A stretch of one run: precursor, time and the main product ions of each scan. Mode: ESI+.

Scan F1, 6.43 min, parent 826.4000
122.0596 91
140.0669 77
152.0688 167
220.0340 102
294.0717 82
361.2724 613
362.2745 155
390.1377 272
408.1447 144
488.1161 92
500.2737 112
562.2958 196
580.3022 999
581.3061 407
582.3086 111
610.3105 165
626.3066 131
628.3193 130
806.3681 110
808.3832 96
824.3779 583
826.3901 146

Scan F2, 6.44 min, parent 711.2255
184.0729 54
711.2276 999

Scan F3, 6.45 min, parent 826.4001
122.0575 78
152.0671 205
203.1753 64
220.0334 140
294.0743 71
361.2721 484
362.2783 222
390.1322 405
408.1429 65
457.2296 76
470.1020 73
500.2766 100
502.2924 102
562.2899 176
580.3033 999
581.3057 271
610.3098 156
626.3240 78
627.3065 92
806.3644 73
824.3809 461
826.3915 114

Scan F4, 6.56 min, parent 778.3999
122.0582 65
134.0599 62
140.0677 84
152.0687 179
153.0698 39
188.0890 69
206.1022 63
220.0374 51
313.2723 999
314.2754 214
454.2895 81
514.2935 263
515.2911 53
532.3014 924
533.3066 362
534.3074 44
562.3119 194
563.3210 42
580.3256 100
581.3273 35
742.3762 67
778.3907 96

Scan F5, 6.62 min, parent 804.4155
152.0677 58
220.0361 245
221.0369 32
250.0455 85
268.0562 46
339.2888 999
340.2906 284
341.2990 33
430.1086 44
466.1320 37
558.3170 135
559.3234 37
804.4125 37

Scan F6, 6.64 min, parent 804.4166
220.0356 298
250.0464 53
268.0541 48
339.2884 999
340.2917 197
341.2922 55
466.1322 52
558.3220 95
559.3312 43

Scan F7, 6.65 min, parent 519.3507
81.0664 27
88.0383 17
124.9989 22
184.0712 503
185.0725 20
263.2367 24
337.2727 121
338.2707 20
350.2688 44
519.3508 999

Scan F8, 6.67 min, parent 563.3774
461.2060 63
473.1946 31
479.2196 22
563.3741 999

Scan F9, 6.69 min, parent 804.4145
122.0582 77
140.0687 87
152.0689 312
170.0787 71
188.0905 86
220.0355 116
294.0721 61
339.2874 907
340.2910 235
480.3062 49
540.3102 216
541.3078 69
558.3188 999
559.3211 357
560.3231 56
588.3295 150
606.3398 130
607.3423 62
768.3964 95
769.4030 50
786.4055 47
804.4188 107

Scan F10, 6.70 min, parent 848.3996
95.0856 77
152.0682 124
166.0474 999
167.0511 146
184.0694 161
196.0583 861
214.0710 281
232.0793 244
292.0147 85
339.2878 861
340.2935 93
463.2169 100
566.2793 457
567.2896 175
584.3123 80
602.3096 549
603.3121 114
630.3081 137
632.3166 172
650.3176 218
651.3196 109
668.3445 91

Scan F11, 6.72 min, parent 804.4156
122.0577 80
140.0687 107
152.0690 216
170.0789 53
188.0899 75
220.0346 150
250.0470 39
294.0733 69
339.2884 981
340.2925 218
350.1415 34
480.3064 67
540.3093 196
541.3105 54
558.3177 999
559.3228 325
560.3257 74
588.3314 159
589.3276 42
606.3395 91
768.3947 54
804.4150 85

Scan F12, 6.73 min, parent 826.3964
290.0382 75
305.0821 57
329.0826 191
390.1351 592
391.1378 139
408.1459 297
409.1485 46
459.2477 124
460.2409 36
470.0997 141
502.2897 217
544.2949 49
545.3017 37
580.2993 83
582.3165 44
610.3129 70
628.3243 203
629.3342 48
808.3882 126
809.3884 62
810.3941 43
826.3983 999

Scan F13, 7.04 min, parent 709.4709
104.1049 29
184.0695 27
709.4706 999

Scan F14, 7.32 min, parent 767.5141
128.9524 13
767.5149 999

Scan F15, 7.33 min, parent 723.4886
723.2320 9
723.4866 999

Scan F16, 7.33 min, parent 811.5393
811.5403 999

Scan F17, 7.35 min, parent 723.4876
184.0748 8
721.5233 6
723.4875 999

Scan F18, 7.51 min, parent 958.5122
152.0695 87
220.0343 145
295.1477 49
466.1264 56
493.3878 999
494.3906 351
495.3986 58
634.4018 55
712.4166 223
713.4213 51
922.4838 106
958.5122 155

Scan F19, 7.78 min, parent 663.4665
128.9521 54
184.0717 138
226.9528 46
663.4656 999

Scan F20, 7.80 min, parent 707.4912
155.1068 54
184.0703 136
707.4941 999

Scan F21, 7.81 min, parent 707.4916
128.9552 46
184.0705 51
707.4935 999

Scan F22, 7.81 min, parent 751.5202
184.0727 49
283.0164 62
343.2221 58
749.3824 107
751.5193 999

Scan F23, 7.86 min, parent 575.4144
575.4136 999

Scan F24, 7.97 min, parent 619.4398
125.9888 41
269.9347 55
289.9405 74
290.9285 56
292.9187 36
329.9631 42
331.9527 57
351.9557 46
353.9554 40
373.9616 69
391.9713 36
393.9708 143
413.9745 118
415.9719 117
455.9869 190
457.9839 40
475.9910 143
477.9889 345
540.0063 955
541.0066 86
558.0163 272
619.4400 999

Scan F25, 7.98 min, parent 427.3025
311.2895 107
427.3012 999

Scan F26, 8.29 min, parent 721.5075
200.9500 52
721.5061 999

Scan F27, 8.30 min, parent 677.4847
184.0704 350
200.9505 77
677.4846 999

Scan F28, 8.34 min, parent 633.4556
226.9517 30
633.4556 999

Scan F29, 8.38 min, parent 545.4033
545.4019 999

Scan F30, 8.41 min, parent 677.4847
184.0716 82
200.9507 125
216.9185 54
677.4825 999

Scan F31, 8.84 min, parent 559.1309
123.0406 28
128.9511 66
201.1116 27
224.0605 28
226.9500 35
301.2136 49
559.1299 999

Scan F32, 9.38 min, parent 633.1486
158.9626 52
184.8897 82
357.0646 69
633.1514 999

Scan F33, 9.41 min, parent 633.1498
184.0697 32
184.8852 46
266.9944 35
283.2583 54
311.2874 74
357.0695 46
631.4656 45
631.5074 43
633.1479 999

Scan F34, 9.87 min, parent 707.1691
184.8826 39
200.9487 32
226.9540 51
284.8153 44
705.4695 60
707.1679 999

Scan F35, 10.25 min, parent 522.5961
184.8884 49
207.1344 26
242.8509 29
252.8722 45
481.2796 50
522.5984 999

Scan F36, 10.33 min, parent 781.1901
146.9810 143
184.0708 321
208.8871 27
216.9202 40
226.9469 43
242.8456 25
284.8141 34
429.0893 25
577.5215 41
599.5015 80
723.4985 80
779.5123 40
779.5605 28
781.1896 999

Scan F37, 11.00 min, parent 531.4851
90.9741 106
123.0391 24
132.9837 19
158.9623 156
184.8810 24
200.9503 48
226.9504 95
529.3382 25
529.4009 39
529.4457 23
531.4849 999

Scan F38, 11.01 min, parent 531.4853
80.9470 17
90.9748 129
121.0605 16
158.9622 179
191.0240 15
200.9505 24
209.0762 27
226.9490 98
529.4048 40
531.4851 999

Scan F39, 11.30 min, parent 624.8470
158.9618 65
200.9493 33
216.9200 40
226.9493 117
477.9842 42
540.0031 102
558.0137 38
622.0289 999
623.0300 149

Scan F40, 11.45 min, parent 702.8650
90.9749 72
158.9630 241
195.0925 41
200.9514 105
206.8889 51
216.9284 37
226.9490 999
227.9526 36
294.9396 31
336.9208 35
362.9274 85
430.9123 31

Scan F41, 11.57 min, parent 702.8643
90.9761 60
158.9636 174
200.9515 68
216.9188 51
226.9500 999
227.9537 42
294.9378 55
362.9237 142
430.9093 49
495.2594 39

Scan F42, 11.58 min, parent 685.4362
685.4365 999

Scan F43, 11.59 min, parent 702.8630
90.9735 78
158.9619 462
216.9194 61
218.9218 32
226.9488 999
227.9521 74
294.9352 66
362.9255 157
430.9125 56

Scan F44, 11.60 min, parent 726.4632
685.4362 999
686.4398 479
687.4432 119

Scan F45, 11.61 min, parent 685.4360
226.9492 5
685.4362 999

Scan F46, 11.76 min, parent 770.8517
158.9615 173
200.9500 59
216.9277 45
226.9496 999
294.9434 48
336.9284 34
362.9253 265
363.9296 34
430.9110 177

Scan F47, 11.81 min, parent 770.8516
90.9743 53
158.9624 340
161.0159 33
200.9491 114
216.9178 35
226.9496 999
227.9516 44
228.9561 37
292.9566 42
294.9344 80
362.9270 276
430.9147 178
431.9111 33
559.5406 34
633.1552 51
641.5259 37

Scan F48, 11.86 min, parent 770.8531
90.9749 52
158.9605 149
216.9239 34
226.9500 999
227.9491 43
294.9396 81
362.9261 280
430.9134 155

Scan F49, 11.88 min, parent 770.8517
90.9751 68
158.9622 144
200.9479 38
226.9501 999
227.9526 63
294.9334 73
362.9245 237
430.9094 160

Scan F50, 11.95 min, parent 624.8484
158.9623 93
200.9491 57
216.9201 71
218.9163 37
226.9495 158
477.9890 44
540.0046 83
622.0283 999
623.0335 187

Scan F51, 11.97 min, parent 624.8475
90.9756 39
158.9607 75
200.9502 46
216.9200 112
218.9173 48
226.9508 168
477.9903 46
540.0029 121
622.0270 999
623.0323 129

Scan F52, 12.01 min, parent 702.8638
90.9738 66
158.9615 243
200.9503 60
226.9491 999
227.9555 39
294.9386 37
362.9224 135
430.9087 66

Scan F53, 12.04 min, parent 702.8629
90.9755 59
158.9618 190
200.9486 35
226.9494 999
294.9333 33
362.9247 128
430.9122 57

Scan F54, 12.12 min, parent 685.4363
140.0685 16
158.9605 48
200.9539 13
211.0922 14
216.9215 38
226.9476 89
237.1067 14
243.9409 49
343.2205 14
344.2238 15
683.4290 22
683.6378 38
685.4352 999

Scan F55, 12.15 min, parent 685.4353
90.9770 55
106.9624 14
158.9628 22
167.0644 15
205.0426 21
216.9202 32
226.9491 98
243.9399 22
343.2219 26
683.4467 24
683.6197 15
685.4356 999

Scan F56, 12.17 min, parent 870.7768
158.9614 164
216.9216 56
226.9497 999
243.9370 81
294.9375 130
362.9242 308
430.9078 148
867.7491 55

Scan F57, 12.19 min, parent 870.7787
90.9744 44
158.9621 189
200.9480 60
216.9247 43
226.9483 999
227.9516 38
294.9373 61
362.9250 278
363.9338 50
430.9118 234

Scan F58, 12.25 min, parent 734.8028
90.9734 65
158.9628 306
181.0835 51
200.9490 42
216.9213 60
226.9488 999
227.9543 64
243.9388 90
294.9417 60
362.9270 205
363.9245 42

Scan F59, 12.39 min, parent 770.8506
158.9621 189
226.9493 999
227.9545 39
294.9396 41
362.9253 205
430.9110 98

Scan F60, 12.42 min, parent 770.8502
90.9746 45
158.9626 155
226.9496 999
227.9514 36
294.9374 50
362.9248 229
363.9307 31
430.9138 121

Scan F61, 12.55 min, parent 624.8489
158.9620 61
200.9513 37
216.9214 91
218.9201 42
226.9488 93
393.9708 37
413.9838 30
475.9949 40
477.9924 56
540.0048 113
558.0138 45
622.0286 999
623.0305 200

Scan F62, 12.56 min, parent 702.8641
90.9750 55
158.9614 306
226.9489 999
227.9546 54
362.9239 137
430.9156 60

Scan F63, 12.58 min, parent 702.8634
90.9754 51
158.9622 227
226.9492 999
227.9541 35
294.9369 54
362.9252 142
430.9102 30

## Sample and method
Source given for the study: food metagenome
Instrument: maXis
Study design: Untargeted LC-MS/MS of peanut-based food products (peanut powder with amylase, corn-soy blends, ready-to-use supplementary food) extracted with ethanol or methanol. The design compares extraction solvents across products.
Extract: methanol
Method: C18 RP-UHPLC maXis positive
Material: ready-to-use supplementary food
Dataset: Peanut powders and RUSF
Accession: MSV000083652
